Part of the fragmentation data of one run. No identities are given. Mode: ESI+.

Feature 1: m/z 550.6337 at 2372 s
m/z 550.630:100; 298.354:4; 548.613:4; 296.328:3; 548.357:3; 211.053:2; 269.300:2; 346.131:2; 301.152:2; 548.394:2; 183.056:2; 226.949:2; 273.187:2; 163.145:2; 266.865:2; 320.222:2; 352.264:2; 545.641:2; 310.221:2; 548.467:2; 311.258:2; 547.364:1.

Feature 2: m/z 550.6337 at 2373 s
m/z 550.627:100; 419.180:3; 95.085:2; 123.087:2; 197.082:2; 209.008:2; 377.311:2; 402.324:2; 298.333:2; 391.299:2; 161.997:2; 183.067:2; 376.396:2; 443.949:2; 485.106:2; 505.252:2; 187.043:2; 404.916:2; 296.320:2; 548.594:1; 268.299:1; 548.650:1.

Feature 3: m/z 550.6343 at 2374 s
m/z 550.628:100; 419.189:2; 547.360:2; 226.947:2; 177.094:2; 331.222:1; 467.705:1; 548.477:1; 283.264:1; 286.311:1; 381.129:1; 441.243:1; 299.347:1; 325.110:1; 423.255:1; 495.233:1; 540.359:1; 548.552:1; 298.348:1; 420.183:1; 548.355:1.

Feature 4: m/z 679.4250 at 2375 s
m/z 679.419:100; 184.073:38; 185.077:10; 313.283:5; 377.260:5; 244.928:5; 676.984:5; 677.474:5; 270.983:4; 291.240:4; 279.273:4; 323.198:4; 115.077:4; 200.955:4; 314.273:4; 447.332:4; 676.459:4; 199.088:4; 262.263:4; 264.274:4; 208.950:4; 273.187:4.

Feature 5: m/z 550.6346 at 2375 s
m/z 550.628:100; 298.353:2; 102.092:1; 244.260:1; 208.999:1; 119.955:1; 195.003:1; 335.261:1; 268.294:1; 261.138:1; 376.381:1; 119.088:1; 548.620:1; 233.074:1.

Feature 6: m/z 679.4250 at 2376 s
m/z 679.418:100; 184.073:68; 185.077:19; 677.475:13; 313.262:11; 226.955:11; 98.986:9; 115.082:8; 380.287:8; 132.988:7; 134.999:7; 158.961:7; 186.072:7; 227.964:7; 313.288:7; 322.263:7; 367.261:7; 430.915:7; 465.321:7; 149.128:7; 183.783:7; 408.268:7.

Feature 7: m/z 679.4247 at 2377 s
m/z 679.421:100; 184.074:45; 185.078:12; 226.950:10; 186.085:10; 677.481:8; 125.002:8; 313.274:7; 365.275:7; 200.955:6; 342.276:6; 135.002:6; 157.088:6; 337.164:6; 380.333:6; 311.297:5; 311.253:4; 546.259:4.

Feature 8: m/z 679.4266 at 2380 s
m/z 679.419:100; 184.074:31; 677.487:12; 185.078:8; 313.276:6; 226.951:5; 613.489:4; 115.112:4; 129.983:4; 263.249:4; 270.983:4; 329.253:4; 507.242:4; 209.068:4; 355.282:4; 402.232:4; 450.174:4; 251.093:3; 271.153:3; 373.278:3; 535.517:3; 285.245:3.

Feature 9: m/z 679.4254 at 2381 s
m/z 679.417:100; 184.072:31; 677.478:14; 185.077:6; 226.950:6; 666.626:5; 677.409:4; 186.075:4; 193.205:4; 313.272:4; 402.157:4; 677.662:3; 232.180:3; 409.148:3; 118.154:3; 279.263:3; 551.317:3; 125.000:3; 407.445:3; 490.269:3; 314.276:3; 270.975:2.

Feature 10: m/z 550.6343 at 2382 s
m/z 550.629:100; 298.342:1; 415.349:1; 320.232:1; 540.739:1; 120.090:1; 166.084:1; 540.235:1; 395.261:1; 548.995:1; 195.139:1; 242.111:1; 285.108:1; 308.176:1; 487.333:1; 146.005:1; 205.120:1; 263.195:1; 265.966:1; 286.328:1; 499.122:1; 548.621:1.

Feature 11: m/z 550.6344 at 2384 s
m/z 550.629:100; 419.181:2; 298.348:1; 548.378:1; 119.084:1; 516.093:1; 509.295:1; 435.279:1; 537.512:1; 263.130:1; 296.335:1; 326.265:1; 539.385:1; 546.566:1; 285.135:1; 285.269:1; 420.201:1; 507.296:1; 529.338:1; 548.869:1; 284.286:1; 343.222:1.

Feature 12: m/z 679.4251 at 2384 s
m/z 679.420:100; 184.072:12; 185.074:6; 313.273:5; 677.402:3; 226.947:3; 677.465:2; 136.110:2; 186.074:2; 145.957:2; 365.142:2; 313.310:2; 536.489:2; 166.125:2; 300.284:2; 323.199:2; 551.322:2; 270.969:1; 374.315:1; 402.246:1.

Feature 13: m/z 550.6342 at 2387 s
m/z 550.628:100; 119.083:1; 548.615:1; 298.345:1; 60.056:1; 508.797:1; 416.735:1; 222.213:1; 263.027:1; 527.875:1.

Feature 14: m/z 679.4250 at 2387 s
m/z 679.418:100; 184.073:12; 677.410:4; 185.077:4; 226.952:4; 392.306:3; 677.469:3; 186.076:2; 677.449:2; 374.307:2; 341.283:2; 613.501:2; 150.131:2; 195.141:2; 214.114:2; 158.960:2; 322.277:2; 362.922:2; 146.060:2; 279.263:2; 311.262:2; 313.335:2.

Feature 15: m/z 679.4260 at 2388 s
m/z 679.419:100; 184.072:31; 185.075:8; 226.956:6; 677.394:4; 270.983:4; 313.273:4; 342.169:4; 677.481:4; 386.300:3; 614.437:3; 314.276:3; 592.388:3; 149.103:3; 150.124:3; 582.936:3; 311.262:3; 139.079:3; 371.234:3; 413.163:3; 677.625:3; 528.313:3.

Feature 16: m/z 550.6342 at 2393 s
m/z 550.628:100; 419.182:2; 298.347:2; 119.085:2; 547.375:1; 120.974:1; 401.256:1; 226.948:1; 268.298:1; 270.248:1; 120.088:1; 371.257:1; 523.227:1; 139.074:1; 312.301:1; 518.349:1; 548.607:1; 296.328:1; 299.863:1; 483.933:1; 511.285:1; 248.069:1.

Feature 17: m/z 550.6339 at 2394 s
m/z 550.628:100; 298.344:1; 119.085:1; 419.182:1; 268.301:1; 226.947:1; 548.421:1; 61.024:1; 545.354:1; 218.127:1; 355.237:1; 401.284:1; 423.688:1; 421.196:1; 522.108:1; 158.967:1; 299.339:1; 175.036:1; 198.049:1; 548.400:1.

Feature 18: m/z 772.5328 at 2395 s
m/z 184.073:100; 226.951:29; 164.009:28; 729.486:13; 362.924:13; 772.522:10; 146.979:10; 430.913:9; 730.497:9; 185.077:9; 145.999:8; 361.272:7; 120.965:6; 294.940:6; 632.515:6; 631.505:6; 186.075:5; 742.515:5; 387.287:5; 742.632:5; 307.318:5; 341.184:5.

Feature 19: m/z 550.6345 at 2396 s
m/z 550.628:100; 119.085:3; 419.184:2; 325.106:1; 237.077:1; 298.345:1; 325.135:1; 439.982:1; 471.919:1; 117.070:1; 146.982:1; 263.112:1; 296.345:1; 357.124:1; 511.352:1; 546.365:1; 548.363:1; 280.970:1; 469.210:1; 481.264:1; 514.319:1; 535.145:1.

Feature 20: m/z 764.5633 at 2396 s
m/z 184.073:100; 764.557:15; 705.482:14; 146.980:10; 164.007:10; 185.076:9; 627.556:5; 706.485:5; 581.492:4; 186.077:4; 749.512:3; 226.950:3; 707.494:3; 559.501:3; 724.522:3; 124.999:3; 180.157:3; 97.102:2; 167.815:2; 577.509:2; 697.503:2; 121.109:2.

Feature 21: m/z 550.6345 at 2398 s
m/z 550.627:100; 119.085:2; 298.348:2; 419.187:1; 420.174:1; 119.118:1; 480.718:1; 170.092:1; 537.488:1; 268.305:1; 219.088:1; 226.956:1; 246.021:1; 284.292:1; 375.213:1; 435.908:1; 376.392:1; 533.324:1; 173.129:1; 197.934:1; 229.082:1; 511.289:1.

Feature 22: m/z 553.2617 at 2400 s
m/z 553.257:100; 550.628:98; 551.630:50; 419.183:3; 420.178:2.

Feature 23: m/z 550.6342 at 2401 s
m/z 550.627:100; 419.182:5; 119.085:4; 298.343:2; 263.131:2; 325.118:2; 420.192:1; 106.091:1; 273.029:1; 103.056:1; 227.262:1; 279.120:1; 387.289:1; 517.864:1; 485.131:1; 285.107:1; 169.098:1; 268.292:1; 418.352:1; 482.276:1; 489.533:1; 535.641:1.

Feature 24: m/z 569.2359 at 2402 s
m/z 226.952:100; 158.964:33; 343.203:9; 353.235:8; 227.955:7; 192.101:7; 268.260:7; 118.977:7; 153.055:7; 228.960:7; 363.927:6; 328.189:6; 362.937:6; 199.998:6; 207.132:6; 323.155:6; 350.177:6; 567.349:5; 567.651:4.

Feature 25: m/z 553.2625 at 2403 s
m/z 550.628:100; 553.257:86; 551.632:70; 419.187:8; 298.349:3; 268.299:2; 550.730:2; 551.343:2; 176.045:2; 473.047:2; 550.760:2.

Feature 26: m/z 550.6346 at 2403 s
m/z 550.629:100; 119.086:4; 133.068:2; 298.343:2; 133.091:1; 120.087:1; 183.096:1; 164.007:1; 226.949:1; 419.186:1; 201.127:1; 140.080:1; 420.191:1; 548.463:1; 549.102:1; 103.054:1; 344.228:1; 325.132:1; 349.202:1; 548.353:1.

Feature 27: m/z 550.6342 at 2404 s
m/z 550.628:100; 419.183:3; 298.347:2; 420.185:2; 508.425:2; 548.505:2; 369.757:1; 363.915:1; 273.180:1; 479.233:1; 341.287:1; 496.925:1; 548.405:1; 176.990:1; 268.298:1; 147.076:1; 173.019:1; 227.952:1; 285.100:1; 389.189:1; 120.090:1; 199.122:1.

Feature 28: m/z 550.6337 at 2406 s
m/z 550.628:100; 419.184:3; 298.344:2; 326.123:2; 119.085:2; 280.127:2; 127.033:1; 492.269:1; 229.097:1; 318.260:1; 184.074:1; 325.113:1; 400.408:1; 420.190:1; 107.083:1; 166.161:1; 177.093:1; 239.243:1; 315.245:1; 226.950:1; 284.158:1; 326.304:1.

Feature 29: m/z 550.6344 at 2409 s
m/z 550.627:100; 419.179:3; 299.350:3; 512.463:2; 261.129:2; 361.269:2; 303.230:2; 389.303:2; 543.371:2; 410.190:2; 519.490:2; 548.742:2; 269.058:1; 308.186:1; 376.330:1; 298.343:1; 548.424:1; 296.326:1; 349.215:1; 158.963:1.

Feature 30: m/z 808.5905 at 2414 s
m/z 808.584:100; 184.074:92; 146.982:75; 749.509:60; 625.514:47; 626.524:32; 750.521:25; 627.523:15; 603.536:11; 742.539:11; 751.519:10; 337.277:9; 226.949:7; 806.587:7; 752.522:7; 185.077:7; 806.634:6; 668.616:6; 683.477:6; 362.909:6; 757.509:5; 466.241:5.

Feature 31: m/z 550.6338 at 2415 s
m/z 550.628:100; 349.212:7; 357.196:4; 548.380:4; 298.360:3; 429.317:3; 386.969:3; 340.278:3; 242.161:3; 298.319:3; 388.978:3; 548.447:3; 139.116:3; 239.101:3; 301.104:3; 321.107:3; 329.208:3; 343.229:3; 264.279:2; 300.325:2; 300.356:2; 392.310:2.

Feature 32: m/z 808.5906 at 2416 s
m/z 808.585:100; 184.072:99; 146.982:79; 749.511:45; 625.515:36; 750.506:30; 751.513:20; 626.511:13; 603.533:12; 164.012:8; 627.533:7; 752.533:7; 226.949:7; 362.929:7; 742.534:7; 524.304:7; 743.538:6; 263.243:5; 418.307:5; 748.499:5; 753.526:5; 782.572:5.

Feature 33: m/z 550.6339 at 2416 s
m/z 550.626:100; 349.208:4; 548.336:3; 257.134:3; 157.115:3; 547.490:3; 547.374:3; 145.966:3; 177.088:3; 268.302:3; 393.295:3; 528.771:3; 284.287:2; 548.490:2; 481.259:2.

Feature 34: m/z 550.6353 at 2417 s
m/z 349.216:100; 325.102:82; 357.188:50; 417.275:45; 511.280:45; 268.292:43; 376.404:41; 481.254:41; 264.124:38; 286.206:38; 314.233:38; 313.212:36; 322.284:36; 197.121:34; 379.283:34; 473.354:34; 547.474:34; 548.470:29; 350.211:25; 547.336:23.

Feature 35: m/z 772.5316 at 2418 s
m/z 184.074:100; 164.008:48; 772.521:29; 362.923:28; 195.002:27; 226.951:27; 729.495:24; 730.481:16; 185.076:14; 294.932:12; 186.076:10; 145.998:10; 609.528:10; 770.506:10; 305.287:9; 146.982:9; 120.966:8; 430.911:8; 463.223:8; 506.264:7; 267.108:7; 633.517:7.

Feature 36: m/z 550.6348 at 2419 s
m/z 550.628:100; 349.215:7; 298.339:5; 299.350:4; 441.309:4; 164.007:3; 376.308:3; 197.982:3; 334.304:3; 421.204:3; 431.281:3; 242.163:3; 548.423:3; 325.127:3; 429.288:2.

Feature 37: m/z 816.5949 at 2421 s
m/z 184.074:100; 185.076:18; 757.526:11; 146.985:8; 186.079:8; 816.586:7; 758.518:6; 633.505:5; 771.503:5; 164.010:5; 746.533:4; 782.561:4; 226.958:4; 759.517:4; 227.946:4; 469.263:4; 236.028:3; 628.553:3; 808.583:3; 161.972:3; 366.134:3; 612.551:3.

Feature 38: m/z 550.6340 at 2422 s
m/z 550.630:100; 349.213:13; 301.214:6; 158.960:6; 165.012:5; 504.367:5; 141.166:5; 210.047:5; 155.071:4; 325.124:4; 195.097:4; 214.190:4; 316.783:4; 545.316:4; 419.182:4; 495.260:4; 505.238:4; 179.059:4; 294.264:4; 350.218:4; 514.942:4; 548.571:4.

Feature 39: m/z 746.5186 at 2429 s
m/z 184.073:100; 164.008:50; 746.508:35; 361.274:28; 703.473:26; 390.281:23; 120.966:22; 146.982:17; 385.275:12; 185.075:11; 743.546:11; 145.996:11; 305.279:10; 704.488:10; 387.289:10; 605.493:9; 189.167:7; 279.274:7; 742.530:7; 463.219:7; 603.520:7; 537.478:7.

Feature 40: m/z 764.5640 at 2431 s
m/z 184.073:100; 146.982:13; 764.560:13; 185.075:10; 706.489:6; 164.006:6; 705.482:6; 186.079:4; 393.298:4; 626.518:3; 226.950:3; 349.208:3; 760.592:3; 378.281:3; 559.499:3; 582.503:3; 246.234:3; 365.160:3; 563.488:3; 709.470:3; 153.848:2; 166.938:2.

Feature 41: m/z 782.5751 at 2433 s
m/z 184.073:100; 146.981:18; 723.492:10; 599.503:7; 724.516:5; 185.078:3; 600.500:3; 337.276:3; 104.106:2; 725.489:2; 389.309:2; 577.511:2; 226.947:2.

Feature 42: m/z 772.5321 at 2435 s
m/z 184.072:100; 164.008:77; 226.951:57; 772.521:34; 362.927:28; 463.216:24; 195.001:16; 387.289:16; 361.276:15; 120.965:14; 631.496:14; 186.076:14; 146.983:14; 710.489:14; 729.492:14; 770.529:13; 185.075:13; 386.265:13; 632.506:12; 145.998:12; 196.142:10; 768.551:10.

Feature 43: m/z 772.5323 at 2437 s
m/z 184.073:100; 164.008:44; 226.952:25; 387.283:16; 195.000:16; 120.964:15; 729.474:15; 362.930:14; 145.996:12; 185.080:11; 463.243:11; 731.487:11; 146.979:11; 770.505:10; 430.914:9; 435.170:9; 769.578:8; 769.492:8; 728.496:8; 632.546:7; 361.273:7; 385.270:7.

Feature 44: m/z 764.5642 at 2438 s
m/z 184.073:100; 146.982:19; 705.479:14; 185.076:10; 226.948:9; 706.485:6; 389.311:5; 563.489:5; 707.475:5; 559.513:5; 186.078:5; 709.466:5; 164.009:4; 187.081:4; 182.016:4; 105.058:3; 585.492:3; 761.599:3; 185.989:3; 485.201:3; 583.505:3; 586.363:3.

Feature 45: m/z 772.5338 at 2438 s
m/z 184.072:100; 164.007:64; 226.951:41; 362.926:38; 729.478:18; 120.964:14; 387.300:14; 385.263:13; 731.483:13; 195.002:12; 146.984:12; 730.520:11; 185.076:10; 769.569:9; 145.995:8; 630.543:8; 730.485:8; 770.507:8; 361.266:8; 430.913:8; 294.935:7; 586.517:7.

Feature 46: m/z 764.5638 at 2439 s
m/z 184.073:100; 764.560:21; 146.982:16; 185.075:13; 705.482:11; 164.007:8; 559.492:6; 173.076:5; 638.458:5; 706.492:5; 581.500:5; 709.477:4; 760.570:4; 761.592:4; 430.905:4; 389.021:4; 265.262:3; 189.878:3; 195.009:3; 725.486:3; 183.180:3; 186.082:3.

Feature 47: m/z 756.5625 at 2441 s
m/z 184.073:100; 146.982:33; 697.479:16; 573.491:13; 226.952:9; 185.075:7; 551.510:7; 164.008:7; 337.276:7; 349.208:6; 574.493:5; 361.271:5; 420.317:5; 460.284:5; 698.480:4; 613.560:4; 441.237:4; 549.513:4; 362.277:4; 160.822:4; 362.928:4; 486.185:3.

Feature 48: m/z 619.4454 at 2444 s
m/z 619.439:100; 349.212:58; 485.176:9; 350.212:9; 264.266:7; 109.113:6; 350.285:6; 417.208:6; 617.515:6; 121.015:6; 282.278:6; 340.351:6; 379.279:6; 226.949:6; 272.175:6; 330.245:6; 508.380:6; 515.433:6; 599.512:6; 518.371:5.

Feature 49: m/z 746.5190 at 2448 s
m/z 184.073:100; 164.009:38; 361.274:37; 146.981:20; 387.294:18; 703.467:16; 684.466:10; 385.272:10; 603.537:10; 146.000:9; 185.076:9; 305.281:9; 120.964:8; 463.236:8; 742.533:8; 605.493:8; 704.471:8; 743.541:8; 95.089:7; 299.194:7; 560.463:7; 362.277:6.

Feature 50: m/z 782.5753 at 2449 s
m/z 184.073:100; 146.982:14; 782.569:14; 723.499:9; 599.496:5; 185.079:4; 226.953:4; 724.490:4; 336.252:3; 388.292:2; 337.271:2; 780.606:2; 125.003:2; 575.540:2.

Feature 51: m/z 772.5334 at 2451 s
m/z 184.073:100; 164.007:47; 226.952:41; 362.925:41; 145.996:20; 729.487:18; 772.530:17; 430.910:16; 185.076:15; 120.966:14; 387.294:13; 730.489:12; 770.510:12; 435.172:11; 609.515:10; 631.510:10; 146.982:9; 390.272:9; 385.273:8; 361.264:8; 195.002:7; 630.551:7.

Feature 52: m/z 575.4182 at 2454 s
m/z 575.413:100; 299.195:14; 573.402:7; 573.327:5; 235.124:5; 261.227:5; 353.336:4; 158.965:4; 236.991:4; 264.166:4; 308.231:4; 572.351:4; 226.944:4; 439.311:4; 505.354:4; 319.211:4.

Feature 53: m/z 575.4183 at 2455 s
m/z 575.411:100; 573.405:8; 129.984:6; 509.285:5; 269.169:5; 207.066:4; 271.182:4; 375.247:4; 377.229:4; 404.128:4; 179.168:4; 371.187:4; 373.228:4; 507.398:4; 544.846:4; 299.198:4; 474.340:4; 300.191:3; 572.491:3.

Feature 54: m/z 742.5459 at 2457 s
m/z 184.073:100; 146.982:21; 164.008:21; 703.468:14; 185.077:12; 742.542:12; 559.467:9; 226.951:9; 120.967:8; 537.486:7; 683.462:7; 145.994:6; 683.558:5; 135.114:4; 413.280:4; 202.169:4; 441.242:4; 603.518:4; 704.467:4; 601.505:4; 95.087:4; 164.993:4.

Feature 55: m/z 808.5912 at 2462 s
m/z 808.584:100; 184.073:58; 146.981:41; 625.517:39; 749.508:33; 750.512:20; 626.516:12; 751.519:11; 603.534:9; 742.536:8; 185.076:7; 226.952:6; 627.524:5; 604.532:5; 743.530:5; 147.982:5; 362.937:4; 465.239:4; 752.505:4; 265.965:3; 186.076:3; 199.130:3.

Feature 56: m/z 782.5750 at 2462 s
m/z 184.073:100; 146.981:14; 782.570:12; 599.501:8; 723.497:8; 724.502:6; 185.075:4; 577.518:3; 725.508:3; 725.560:2; 337.267:2; 600.506:2; 226.953:2; 378.880:2.

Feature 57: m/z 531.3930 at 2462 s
m/z 531.389:100; 529.534:6; 326.216:5; 133.062:5; 475.363:4; 158.968:4; 528.601:3; 123.049:3; 306.207:3; 302.188:3; 164.073:3; 325.208:3; 367.325:3; 529.298:2; 226.950:2; 529.363:2.

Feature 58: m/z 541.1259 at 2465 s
m/z 541.120:100; 225.049:4; 346.993:4; 285.299:3; 477.233:3; 504.332:3; 393.370:3; 199.172:3; 249.109:3; 301.052:3; 501.202:3; 283.052:3; 538.344:3; 226.952:2.

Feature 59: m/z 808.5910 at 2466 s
m/z 808.586:100; 184.074:93; 749.511:59; 146.981:56; 625.516:39; 750.504:34; 626.522:15; 337.273:10; 752.552:9; 751.517:8; 472.357:7; 86.099:6; 185.077:6; 603.531:6; 743.534:6; 469.266:6; 623.494:5; 748.483:5; 683.456:4; 524.312:4; 742.534:4; 147.056:4.

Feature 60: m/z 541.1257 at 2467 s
m/z 541.120:100; 265.959:6; 135.001:5; 176.990:5; 406.206:4; 537.410:4; 140.954:4; 149.062:4; 240.089:4; 249.206:4; 271.258:4; 293.208:4; 301.062:4; 539.229:4.

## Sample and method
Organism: Homo sapiens
MS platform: maXis
Material: sputum
Method: maXis instrument, HPLC
Clinical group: cystic fibrosis
Study: CF sputum HPLC CF v non-CF maxis
